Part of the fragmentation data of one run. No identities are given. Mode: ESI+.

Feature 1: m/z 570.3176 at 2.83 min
mass/charge	Height
102.0525	22
147.0394	23
189.0988	27
222.9945	21
237.0750	23
240.9078	30
246.9129	22
283.2699	22
285.1066	22
297.0426	23
311.2942	15
327.1022	27
347.1671	22
401.0424	22
453.9473	25
536.9857	21
553.1385	21
567.1778	15
567.8034	27
570.3155	100

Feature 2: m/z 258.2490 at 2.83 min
mass/charge	Height
103.0747	27
115.0833	42
117.0912	50
123.1146	35
125.0947	43
131.1069	100
132.1082	32
135.0980	32
135.1142	42
145.1235	35
149.1324	30
159.1375	37
161.0670	35
163.1250	33
171.1413	35
173.1499	32
177.1705	32
181.1600	40
183.0955	30
185.0768	37
187.1710	33
199.1591	35
201.1901	33
202.1840	38
215.2113	42
237.2258	90
256.2662	27
258.2468	57

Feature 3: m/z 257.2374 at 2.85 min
mass/charge	Height
93.0706	28
101.0588	23
103.0757	100
109.0992	19
111.1150	21
117.0931	37
119.0347	19
119.9758	19
121.1000	40
125.0956	57
129.0480	22
129.0842	19
131.1050	47
132.1105	20
136.1167	21
145.1194	34
153.1234	36
155.1053	19
163.1478	48
167.1463	25
173.1514	37
181.1569	22
187.1696	24
195.1726	23
215.2019	72
219.2097	45
234.2244	22
237.2191	13
241.1053	20
255.2358	23

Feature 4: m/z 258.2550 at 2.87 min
mass/charge	Height
103.0763	57
107.0840	89
113.0765	62
115.0778	41
117.0883	49
135.1118	54
139.1127	54
141.0550	51
141.9727	57
153.1233	54
159.1350	57
173.1514	35
181.1610	65
185.1579	57
187.1682	100
201.1082	54
213.1854	51
215.1947	43
219.2143	54
237.2263	46
238.1108	57
238.2335	54
239.1427	57
240.2262	51
241.1454	43
256.1261	49
256.1577	51
256.2604	49

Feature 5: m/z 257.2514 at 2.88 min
mass/charge	Height
95.0827	33
97.1009	34
101.0627	30
103.0761	100
107.0861	30
111.1189	29
115.0754	33
117.0935	26
125.0946	29
131.1046	27
135.1187	19
145.1202	26
149.1308	26
150.1341	36
151.0295	27
153.1268	41
154.1361	27
159.1425	34
163.1503	63
164.1516	29
165.0881	27
173.1534	62
187.1706	30
197.0547	29
201.1870	56
212.1619	32
214.9161	30
219.2034	48
223.1299	32
224.0823	29
237.2127	36
255.0737	27

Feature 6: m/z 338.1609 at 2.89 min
mass/charge	Height
127.0748	29
147.0755	29
154.0892	32
166.0941	41
198.1110	32
209.0831	28
241.0435	40
263.2803	34
268.9821	28
275.2677	43
290.7675	29
292.1523	37
313.1407	28
313.7989	29
315.1846	28
318.3303	29
323.1552	28
327.1740	29
329.1795	35
331.6919	46
335.6870	31
336.1826	37
336.3940	28
338.1640	100

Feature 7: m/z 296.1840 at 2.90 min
mass/charge	Height
95.0838	3
97.0676	3
97.1009	7
100.9688	3
102.0686	4
111.1147	4
117.0900	5
121.0885	4
121.0957	3
129.0886	3
133.0868	5
134.0872	4
139.1512	4
146.9983	3
151.1468	3
163.1452	4
167.1026	3
181.1542	5
199.1170	4
221.1190	4
221.2273	3
237.2127	4
237.2341	3
238.2488	4
239.2349	50
240.2382	6
251.0948	3
255.2287	4
257.1355	4
257.2459	100
258.2485	17
266.1658	4
275.2549	32
276.2563	4
278.9895	4
281.1656	3

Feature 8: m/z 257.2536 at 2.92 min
mass/charge	Height
103.0748	100
104.0790	19
107.0845	17
109.1002	32
112.0827	20
115.0748	29
117.0908	38
121.1010	18
123.1167	25
125.0937	40
126.0996	18
131.1046	17
132.1174	19
139.1122	26
141.1566	17
143.1074	17
145.1266	24
145.9709	17
149.1317	32
153.1235	17
159.1392	35
167.1438	17
174.1586	17
187.1659	42
191.1631	37
201.1855	17
205.1832	25
215.1973	23
219.2093	18
223.0984	27
225.1492	23
227.1254	17
228.1604	21
232.1054	17
232.1720	17
237.2220	65

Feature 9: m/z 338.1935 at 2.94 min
mass/charge	Height
122.0624	90
124.0872	100
129.0549	83
132.8612	83
142.0818	100
153.0916	62
155.0992	90
164.1016	69
177.1106	69
185.1066	86
196.1349	93
197.1079	79
221.1428	90
237.1578	66
241.1320	90
242.1191	76
250.1319	72
251.0919	66
251.1202	66
256.0720	69
257.2505	72
261.1396	76
297.3134	66
305.1599	69
307.1675	86
308.2452	79
312.0899	66
314.9731	69
319.2870	79
321.2076	62
327.2030	66
329.1848	79
330.1912	79
336.1889	72
338.1935	79

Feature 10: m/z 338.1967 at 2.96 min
mass/charge	Height
121.0628	35
123.0771	32
143.0883	38
153.0840	38
191.1081	37
195.1281	43
197.0463	40
211.1091	40
219.1239	37
239.2366	57
241.1335	43
243.1440	32
257.2458	28
279.1656	32
281.1423	50
285.1603	33
307.1848	37
316.0925	32
323.1496	33
327.2136	37
329.1882	100
329.6951	25
330.7043	45

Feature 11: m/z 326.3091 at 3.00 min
mass/charge	Height
95.0469	6
95.0882	8
103.0740	6
109.1038	7
113.1315	8
119.0455	6
123.1167	7
125.0901	6
133.0858	15
143.0930	9
145.1225	8
149.0956	6
155.1805	10
165.1666	6
180.1147	6
181.0872	7
181.1568	6
181.1943	8
183.0268	6
185.1506	7
188.1700	6
206.2010	6
231.1672	7
232.9754	6
234.2182	6
249.1358	6
249.2559	6
261.1393	6
267.2657	18
275.1077	7
285.2787	100
286.2802	16
303.2879	21
304.2853	12
305.2850	6
306.0428	6

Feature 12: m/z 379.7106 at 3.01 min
mass/charge	Height
111.0400	9
129.0502	8
133.0972	7
185.1038	8
190.1254	8
197.1021	7
218.1124	7
219.1236	8
229.1042	8
230.1110	9
239.0996	9
245.0979	8
248.1374	16
249.1484	10
271.0960	8
274.1375	19
275.1440	7
285.1624	13
305.1739	8
315.0787	8
316.1843	8
318.1626	11
327.6668	8
339.3542	10
349.1911	8
351.1979	8
353.2128	7
360.2095	25
360.7068	19
361.1967	8
362.2262	7
363.2410	8
368.7186	19
371.1968	100
371.6982	13
373.2161	9

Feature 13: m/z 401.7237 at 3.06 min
mass/charge	Height
108.0449	8
133.0854	35
139.1042	8
163.0741	7
177.1123	10
184.0989	7
211.0426	7
239.1119	7
241.1406	7
252.1305	14
253.1214	7
255.1467	8
260.1122	9
263.1463	8
285.1736	9
294.1676	9
301.2893	7
307.0349	8
323.2014	7
336.2445	8
343.2292	9
347.1632	13
349.1739	10
349.6942	8
381.2067	9
382.2198	40
382.7161	20
390.7325	58
393.2096	100
393.7119	53
394.2087	8
395.2186	7
398.7798	8
399.1969	8
399.2485	13
401.7227	36

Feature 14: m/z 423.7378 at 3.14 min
mass/charge	Height
99.0481	9
133.0856	10
175.0947	9
177.1109	9
197.1048	10
204.0880	9
238.0922	9
241.1421	9
257.2463	12
276.1539	9
285.1544	15
293.6766	9
296.1554	22
307.1717	13
309.1349	9
315.6823	9
318.1617	9
332.1871	11
347.1555	9
349.1897	12
351.2089	9
362.1844	10
362.2108	9
404.2351	46
404.7324	36
405.2295	9
412.7469	60
413.2397	31
413.7547	17
414.7571	16
415.2243	100
415.7245	53
416.2278	18
417.7464	10
421.1740	15
421.2548	15

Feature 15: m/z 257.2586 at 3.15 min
mass/charge	Height
93.0743	34
95.0876	39
103.0738	100
107.0860	34
109.0989	23
111.0748	31
117.0882	32
137.0600	39
149.1296	55
153.1306	35
166.0863	31
169.0304	37
169.1985	32
177.1613	21
187.1664	37
201.1841	76
211.2072	32
215.1084	34
217.0753	31
231.9325	35
232.0082	32
233.2106	32
236.9439	27
237.2187	21
238.2244	53
239.1458	27
239.2286	37
240.9507	37
241.1457	31
248.0668	35
255.0520	34
255.0895	35

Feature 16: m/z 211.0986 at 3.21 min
mass/charge	Height
105.0331	29
105.0707	6
106.0345	13
109.1024	5
143.9952	5
148.0245	5
149.0596	100
150.0589	6
153.0543	5
163.0309	6
167.9800	5
175.0621	5
189.9937	5
191.1107	7
195.1252	5

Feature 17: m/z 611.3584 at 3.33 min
mass/charge	Height
113.0595	8
117.0925	5
133.0829	8
177.1117	5
195.1222	6
217.1003	4
261.1230	5
268.9134	6
309.1634	6
329.2051	7
332.0575	5
349.1736	5
373.1212	7
419.2149	7
437.2303	4
449.2147	6
459.2146	8
536.3079	5
567.3208	6
569.4019	6
578.5137	5
589.3621	6
591.9907	6
592.3536	5
600.3265	20
600.8358	5
608.3046	5
608.3577	5
608.8438	41
609.2495	5
609.3439	31
609.8496	17
611.3497	100

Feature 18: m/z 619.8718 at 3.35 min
mass/charge	Height
105.0303	42
113.0595	51
155.0333	44
217.0981	53
259.1445	58
305.1353	44
306.1503	42
327.2060	47
337.1088	42
345.1617	47
351.9581	49
368.1948	44
415.9712	73
476.0114	51
481.2641	80
485.1380	47
486.2071	42
525.2870	44
540.0045	69
560.5505	51
569.2974	51
611.8642	67
616.2916	49
617.2100	44
618.3646	49
619.8693	100

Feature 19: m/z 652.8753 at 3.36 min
mass/charge	Height
112.0450	8
133.0844	28
134.0880	9
157.0849	8
177.0697	9
223.1605	8
239.1446	8
243.1221	9
260.1153	8
287.1443	18
305.1619	9
321.1244	8
337.1038	33
338.1026	15
349.1833	11
365.1341	10
437.2359	16
481.2711	17
555.1317	11
576.1970	9
598.2379	10
619.8656	8
628.4288	8
633.3605	25
641.8817	26
642.3701	29
642.8828	23
643.8786	9
644.3455	25
644.3629	13
644.3792	28
644.8575	15
646.3710	8
650.3894	100
650.8964	51
652.8701	78

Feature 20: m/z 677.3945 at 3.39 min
mass/charge	Height
95.0450	13
109.0288	13
110.0650	18
117.1398	13
133.0862	17
145.0857	16
155.0656	14
191.0668	14
221.1307	16
230.1465	14
243.1283	14
294.1675	13
326.3472	13
349.2184	13
351.2099	13
365.1318	23
461.2523	12
481.2571	22
497.2782	23
498.2706	13
632.8326	16
639.3412	18
644.8477	13
655.3615	14
655.3970	12
657.9955	15
666.1500	15
666.3687	40
666.8827	30
674.1689	13
674.3474	28
674.8875	77
675.1604	13
675.3851	100
675.7753	13
675.8856	53

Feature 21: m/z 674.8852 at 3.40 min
mass/charge	Height
111.0455	9
114.0638	9
117.0947	8
133.0840	17
137.0623	7
151.0358	7
177.1102	11
181.0451	12
243.1236	12
261.1340	8
306.1679	9
349.1814	10
365.1315	9
373.1790	10
393.2141	10
412.7484	7
437.2291	9
472.0768	7
477.2226	10
481.2574	11
497.2717	7
505.2412	7
567.3023	7
573.2800	7
655.2341	11
663.8937	31
664.3951	21
664.8948	11
665.3939	10
666.3740	13
666.8754	16
667.3757	15
670.9565	8
672.4091	78
672.9129	96
674.8832	100

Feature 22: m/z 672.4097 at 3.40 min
mass/charge	Height
89.0599	12
103.0753	11
111.0434	8
133.0854	20
177.1253	9
181.0465	12
218.0930	9
249.0950	9
287.1445	9
291.1234	9
305.1523	9
331.1525	17
337.1090	12
344.1173	8
346.1340	9
347.1631	10
437.2386	15
445.1325	9
481.2690	14
501.2827	10
554.4855	9
641.9227	10
652.3416	8
653.3270	10
656.3899	10
663.8965	29
664.3970	24
664.8821	11
665.4317	9
666.3710	18
666.8722	14
668.0807	10
668.3737	9
672.4096	100

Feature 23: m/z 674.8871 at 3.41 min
mass/charge	Height
113.0617	5
133.0865	10
137.0568	6
152.0378	5
279.1621	5
283.1815	7
327.2026	5
337.0931	6
349.1824	6
352.0329	5
365.1391	10
393.2216	6
407.1730	5
417.2441	5
421.1602	6
439.2502	8
473.7111	5
481.2610	9
569.3066	6
581.1903	5
611.5480	5
635.6616	5
655.3811	5
663.9016	18
664.3993	11
664.4781	5
664.9062	9
665.3959	5
666.3715	11
666.8820	26
667.8718	7
672.4077	54
672.9115	59
673.1075	5
674.8887	100

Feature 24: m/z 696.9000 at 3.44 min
mass/charge	Height
87.0450	10
107.0510	6
133.0856	14
137.0568	8
145.0905	7
187.0972	7
239.1490	7
271.1515	7
287.1494	6
337.1079	11
349.1879	10
353.1341	7
380.1747	7
393.2067	11
437.2343	7
482.2641	11
525.2887	13
565.2969	8
589.7242	7
611.3315	9
679.3616	8
685.9131	39
686.4127	20
686.8495	8
687.4072	7
688.3250	7
688.3807	11
694.1114	6
694.4203	47
694.9221	44
695.2572	6
696.8938	100

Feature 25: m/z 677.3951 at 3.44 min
mass/charge	Height
115.0725	6
133.0845	7
134.0921	7
181.0481	6
192.0766	7
195.1224	6
221.0922	9
221.1336	8
223.1516	7
249.1420	7
261.1328	8
283.1691	6
300.0894	8
309.2762	7
313.0947	9
337.1074	7
338.1135	7
344.1541	7
345.1729	6
366.1309	9
391.3622	7
427.1012	6
460.2719	6
490.1609	7
497.2809	11
529.2408	7
603.0814	6
615.7046	6
634.3939	7
661.2480	6
674.0396	8
674.3575	10
674.8773	12
675.3936	18
675.4547	6
677.3949	100

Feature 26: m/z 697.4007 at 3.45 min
mass/charge	Height
89.0580	9
91.0465	14
109.0619	7
113.0574	8
133.0860	17
157.0873	7
177.1096	9
195.1194	7
240.1428	7
265.1318	8
299.0467	8
305.1547	9
393.2123	10
394.2188	8
437.2243	11
437.2771	9
476.3108	8
481.2551	13
525.2923	21
547.3361	8
562.6944	8
569.3095	9
580.3420	8
648.6750	8
678.4031	9
685.9084	29
686.4092	9
687.4384	13
688.3874	12
688.8988	12
689.3860	14
694.4214	100
694.9260	52
695.2222	14
695.4215	19
697.3983	76

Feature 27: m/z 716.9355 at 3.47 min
mass/charge	Height
99.0422	6
133.0858	14
144.0817	5
155.0705	11
176.1028	5
177.1110	11
181.0507	6
221.1337	6
239.1475	8
243.1236	5
261.1259	5
287.1499	8
331.1742	5
345.1434	5
351.2141	5
375.1942	5
398.2281	5
483.2571	5
525.2932	5
528.4683	5
608.3613	5
652.2401	6
697.3507	6
699.4122	10
707.9138	22
708.4189	27
708.9162	6
709.4401	5
710.3997	10
710.8978	9
711.8975	5
716.9385	100

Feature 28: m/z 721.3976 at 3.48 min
mass/charge	Height
97.0284	6
133.0863	17
173.0843	7
177.1122	7
213.1301	7
217.1047	7
217.1310	8
221.1071	7
240.9755	7
261.1270	7
349.1830	17
384.1586	7
393.2202	7
413.0555	7
421.2121	7
423.8410	7
437.2343	10
481.2636	8
507.2856	9
525.2807	8
542.2920	12
590.3426	9
613.6838	8
646.3885	7
648.5893	7
685.3760	7
703.2031	7
710.4046	25
710.7945	8
717.4525	14
718.3244	7
718.3774	15
718.9092	100
719.3435	7
719.4124	82
721.3922	85

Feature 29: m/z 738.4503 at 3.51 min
mass/charge	Height
133.0852	16
134.0836	13
135.1001	6
137.0553	5
175.0963	6
177.1117	8
181.0844	5
195.1251	7
200.0999	5
217.1062	6
219.1335	6
283.1746	8
287.1470	6
305.1602	5
313.1650	6
315.1419	6
319.1500	6
337.2001	5
349.1824	6
373.3401	5
393.2072	9
481.2541	7
487.1984	6
525.2896	7
609.2833	5
613.3760	6
729.9282	10
730.4324	15
732.3996	13
732.9214	9
733.4039	7
735.4081	6
736.0226	5
736.4326	8
736.7564	7
738.4468	100

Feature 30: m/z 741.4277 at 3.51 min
mass/charge	Height
89.0561	13
111.0433	11
133.0842	18
137.0590	10
162.1309	10
175.0884	11
188.1019	10
235.1226	11
239.1468	18
243.1318	14
261.1327	11
305.1510	15
323.0154	11
341.9005	11
367.1884	10
372.2307	10
374.1742	11
383.2004	10
393.1962	11
416.7608	10
437.2367	10
481.2595	25
527.2758	10
569.3207	22
672.7290	11
696.4127	10
729.8757	11
730.4336	13
730.9203	17
732.4082	11
732.4564	10
732.9093	12
738.4465	91
738.9525	57
739.4554	65
741.4282	100

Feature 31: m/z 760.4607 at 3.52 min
mass/charge	Height
126.0905	8
133.0835	30
156.0724	7
177.1042	7
221.1337	9
227.1342	12
244.1276	7
245.1476	7
269.1451	10
283.1693	11
309.1600	7
327.2078	8
331.8367	9
335.9346	7
338.2086	8
349.1783	8
371.1691	11
385.9494	7
393.2093	7
401.1814	10
437.2424	11
445.2500	7
613.3324	16
696.2242	9
728.1528	8
751.9389	13
752.4516	13
752.9865	9
753.1064	7
754.9244	7
757.9539	8
760.4613	100

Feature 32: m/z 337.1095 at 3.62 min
mass/charge	Height
109.1035	53
159.1198	60
165.0655	67
189.0931	49
223.2021	44
240.2371	49
245.1506	47
267.0908	49
275.2559	51
284.1671	65
303.3044	49
319.2894	37
335.1530	47
335.1780	100
335.3322	40

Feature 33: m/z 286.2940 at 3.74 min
mass/charge	Height
95.0818	64
103.0770	49
109.1002	100
117.0925	64
117.9957	49
121.1042	51
124.1225	59
125.0968	51
173.1575	36
186.1547	54
192.1676	59
203.1404	51
215.0618	59
218.0578	56
226.0299	54
236.8330	69
256.0876	49
263.0479	59
267.1461	67
284.2979	51

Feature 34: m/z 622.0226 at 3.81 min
mass/charge	Height
101.0667	6
207.1327	6
268.9905	7
272.9223	6
287.1612	8
289.9389	5
292.9105	6
332.9966	7
338.1252	7
353.9715	6
365.1835	6
366.8647	7
383.0060	6
393.3273	7
393.9664	9
413.9878	11
497.1359	6
513.2812	6
539.9988	5
558.0197	6
618.3689	9
620.4210	9
622.0268	100

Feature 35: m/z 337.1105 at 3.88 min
mass/charge	Height
116.0621	60
123.1144	57
151.0953	100
157.0699	54
189.1341	60
236.9707	63
302.1456	54
335.1280	69
335.1842	57

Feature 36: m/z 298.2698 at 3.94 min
mass/charge	Height
95.0863	9
101.0606	6
103.0743	6
109.1014	6
111.0790	6
111.1146	5
117.0891	6
121.1042	6
125.1323	6
127.1473	11
133.0971	8
139.1487	6
149.1344	5
153.1306	5
155.1051	6
161.0946	6
167.0819	6
167.1487	7
177.1505	5
199.1645	6
219.2160	5
221.2229	6
238.1198	7
239.2366	20
240.2406	5
241.2470	5
257.2476	100
258.2482	31
258.9717	5
274.1323	6
275.0251	5
275.2581	31
276.2553	7
283.1759	5
283.2639	6

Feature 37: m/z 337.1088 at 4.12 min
mass/charge	Height
113.0934	65
231.1037	100
238.0984	76
257.2438	69
264.0065	79
296.1487	93
335.1324	76

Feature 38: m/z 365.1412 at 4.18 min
mass/charge	Height
109.0598	7
154.1656	7
159.0696	9
161.0618	11
166.0965	11
195.1195	9
250.1189	7
317.1640	8
328.2426	8
332.1299	7
341.2244	8
347.1888	7
349.1996	7
363.1846	7
365.1365	100

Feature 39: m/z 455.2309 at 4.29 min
mass/charge	Height
101.0047	67
139.0221	52
173.1534	40
189.0946	38
222.0689	45
223.0536	45
225.1400	48
233.1240	60
277.1439	48
285.2789	100
286.2893	48
287.1107	45
331.2212	50
394.3770	55
418.2382	45
431.2696	48
439.1849	74
452.2362	31
453.2748	52

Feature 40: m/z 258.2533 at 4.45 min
mass/charge	Height
89.0622	42
95.0507	32
95.0875	29
101.0580	71
103.0752	100
111.0799	28
117.0914	63
119.0519	31
123.1210	32
125.1301	34
131.1026	23
136.9389	38
139.1064	57
145.1167	28
153.1268	82
163.0714	26
163.1482	57
167.1441	35
173.1634	37
174.1556	34
176.0683	35
187.1678	45
191.0034	34
192.0793	31
195.1695	34
197.1075	31
201.1856	60
210.9760	32
216.2119	37
219.1953	29
219.2189	60
225.1279	29
233.2058	37
239.1117	29
239.2439	35
256.2638	28

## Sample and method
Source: Homo sapiens
MS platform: maXis
Sample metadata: material: skin swab
Data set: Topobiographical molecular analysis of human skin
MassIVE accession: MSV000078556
